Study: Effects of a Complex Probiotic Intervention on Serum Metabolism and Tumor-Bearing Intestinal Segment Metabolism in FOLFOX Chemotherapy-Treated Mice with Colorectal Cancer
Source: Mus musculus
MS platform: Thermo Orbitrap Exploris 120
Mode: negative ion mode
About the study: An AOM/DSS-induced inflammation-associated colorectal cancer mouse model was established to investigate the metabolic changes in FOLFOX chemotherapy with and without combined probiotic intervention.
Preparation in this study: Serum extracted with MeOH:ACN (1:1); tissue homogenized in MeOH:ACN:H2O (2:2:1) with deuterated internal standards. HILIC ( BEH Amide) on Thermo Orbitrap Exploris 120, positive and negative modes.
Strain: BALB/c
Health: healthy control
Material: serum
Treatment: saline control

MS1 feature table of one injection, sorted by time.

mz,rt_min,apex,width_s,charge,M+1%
163.024,2.63,3.5e4,4,-,-
262.092,2.63,3.4e4,7,-,-
370.062,2.63,3.1e4,3,-,-
113.035,2.63,3.0e4,8,-,-
210.016,2.63,2.8e4,4,-,-
166.983,2.63,2.7e4,6,-,-
194.045,2.63,2.6e4,10,-,-
207.050,2.63,2.4e4,15,-,-
199.010,2.63,2.1e4,8,-,-
189.066,2.64,1.3e6,5,1,10
366.108,2.64,8.4e5,4,-,-
252.062,2.64,5.2e5,6,1,12
159.041,2.64,2.0e5,6,-,-
165.033,2.64,1.3e5,3,-,-
225.064,2.64,1.2e5,4,-,-
272.098,2.64,1.0e5,5,-,-
217.061,2.64,9.6e4,5,-,-
333.058,2.64,8.2e4,3,-,-
237.973,2.64,8.2e4,3,-,-
410.146,2.64,6.9e4,3,-,-
235.083,2.64,6.6e4,5,-,-
215.108,2.64,6.5e4,6,-,-
396.118,2.64,6.3e4,5,-,-
384.198,2.64,6.0e4,3,-,-
267.123,2.64,5.3e4,3,-,-
481.235,2.64,5.1e4,12,-,-
431.219,2.64,5.0e4,7,-,-
154.062,2.64,4.2e4,4,-,-
205.052,2.64,3.3e4,3,-,-
225.795,2.64,3.1e4,4,-,-
161.009,2.64,2.8e4,8,-,-
455.219,2.64,2.6e4,5,-,-
118.014,2.64,2.3e4,23,-,-
364.045,2.64,2.2e4,5,-,-
183.077,2.64,2.1e4,11,-,-
141.016,2.65,2.0e6,4,-,-
281.098,2.65,1.1e6,3,1,10
344.134,2.65,9.0e5,4,1,18
176.092,2.65,6.0e5,3,-,-
398.166,2.65,5.3e5,3,-,-
283.029,2.65,2.9e5,3,-,-
193.035,2.65,2.8e5,5,-,-
322.076,2.65,2.3e5,3,-,-
406.151,2.65,2.2e5,3,-,-
303.080,2.65,2.1e5,3,-,-
397.114,2.65,1.9e5,5,-,-
87.020,2.65,1.7e5,5,-,-
207.077,2.65,1.2e5,3,-,-
99.008,2.65,1.2e5,6,-,-
254.079,2.65,1.2e5,3,-,-
365.088,2.65,1.1e5,5,-,-
190.050,2.65,8.5e4,4,-,-
185.012,2.65,6.9e4,3,-,-
282.032,2.65,6.5e4,3,-,-
267.082,2.65,6.5e4,4,-,-
199.058,2.65,6.2e4,9,-,-
208.028,2.65,5.4e4,6,-,-
321.080,2.65,5.2e4,3,-,-
337.094,2.65,5.0e4,3,-,-
120.038,2.65,4.9e4,4,-,-
247.165,2.65,4.9e4,3,-,-
195.050,2.65,4.8e4,5,-,-
473.238,2.65,4.5e4,3,-,-
313.168,2.65,3.7e4,3,-,-
335.078,2.65,3.2e4,4,-,-
381.083,2.65,3.1e4,4,-,-
190.025,2.65,2.4e4,16,-,-
213.185,2.65,2.2e4,30,-,-
295.263,2.65,2.0e4,21,-,-
128.071,2.66,2.1e5,3,-,-
635.282,2.66,8.4e4,5,-,-
251.078,2.66,8.0e4,7,-,-
209.066,2.66,6.2e4,6,-,-
331.155,2.66,5.0e4,3,-,-
324.092,2.66,4.1e4,4,-,-
173.048,2.66,3.6e4,4,-,-
221.800,2.66,2.7e4,7,-,-
149.944,2.66,2.5e4,13,-,-
485.199,2.66,2.3e4,5,-,-
220.082,2.66,2.1e4,10,-,-
146.045,2.67,1.9e5,3,-,-
336.134,2.67,1.8e5,3,-,-
219.977,2.67,8.8e4,6,-,-
143.991,2.67,6.6e4,9,-,-
303.071,2.67,5.9e4,3,-,-
255.250,2.67,4.4e4,29,-,-
404.062,2.67,2.0e4,3,-,-
457.235,2.69,1.9e5,12,1,27
245.043,2.69,1.4e5,6,-,-
89.027,2.69,5.1e4,8,-,-
222.951,2.69,2.8e4,3,-,-
171.997,2.69,2.1e4,3,-,-
272.061,2.70,5.6e5,5,1,8
341.083,2.70,3.4e5,12,-,-
187.041,2.70,1.4e5,3,-,-
402.088,2.70,6.3e4,8,-,-
244.082,2.70,4.7e4,12,-,-
258.046,2.70,3.6e4,5,-,-
147.962,2.70,2.4e4,4,-,-
299.072,2.71,2.6e5,5,-,-
